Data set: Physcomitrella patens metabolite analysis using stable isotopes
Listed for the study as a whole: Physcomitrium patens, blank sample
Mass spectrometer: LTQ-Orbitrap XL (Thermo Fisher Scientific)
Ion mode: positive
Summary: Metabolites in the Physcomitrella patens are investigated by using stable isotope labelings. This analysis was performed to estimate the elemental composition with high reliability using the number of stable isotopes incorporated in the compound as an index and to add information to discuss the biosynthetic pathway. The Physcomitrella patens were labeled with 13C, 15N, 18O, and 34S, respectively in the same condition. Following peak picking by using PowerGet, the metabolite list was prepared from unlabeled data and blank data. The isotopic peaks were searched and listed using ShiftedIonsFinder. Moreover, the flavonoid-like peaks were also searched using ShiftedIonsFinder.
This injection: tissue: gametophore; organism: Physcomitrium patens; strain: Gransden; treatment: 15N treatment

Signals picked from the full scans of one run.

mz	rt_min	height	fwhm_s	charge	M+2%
358.096	6.57	3.0e6	8	1	-
312.124	6.57	1.7e6	8	1	4
391.120	6.63	7.0e7	7	1	9
196.064	6.63	3.1e7	8	1	4
586.177	6.63	1.6e7	7	1	13
429.076	6.63	2.1e6	10	1	9
241.122	6.63	2.0e6	14	1	3
624.133	6.63	1.7e6	7	1	14
234.020	6.65	1.6e6	14	-	-
402.169	6.65	1.2e6	7	1	4
311.119	6.65	1.2e6	10	1	-
330.135	6.68	1.3e6	9	1	5
376.107	6.68	1.2e6	15	1	4
576.136	6.68	1.2e6	17	1	7
205.084	6.71	3.1e6	9	1	-
400.140	6.71	2.3e6	7	1	7
207.112	6.74	2.0e6	9	1	-
361.147	6.80	2.5e6	11	1	2
381.079	6.80	2.2e6	12	1	6
360.150	6.80	2.1e6	11	-	-
233.087	6.86	5.7e6	7	1	23
207.099	6.86	5.5e6	8	1	-
297.131	6.86	3.3e6	7	1	3
230.096	6.86	2.5e6	7	1	58
198.089	6.86	2.5e6	7	1	-
119.083	6.86	1.7e6	5	-	-
428.144	6.86	1.6e6	7	1	-
239.035	6.86	1.5e6	7	-	-
256.082	6.88	3.7e7	6	1	7
257.079	6.88	2.1e7	6	1	1
101.060	6.88	6.5e6	6	1	-
137.081	6.88	4.2e6	10	1	-
279.097	6.88	2.6e6	8	1	-
235.107	6.88	2.5e6	6	-	-
124.039	6.88	2.4e6	6	-	-
140.082	6.88	1.9e6	8	-	-
125.036	6.88	1.5e6	6	-	-
224.014	6.88	1.2e6	6	-	-
119.083	6.91	3.2e7	5	1	1
457.168	6.91	4.4e6	8	1	-
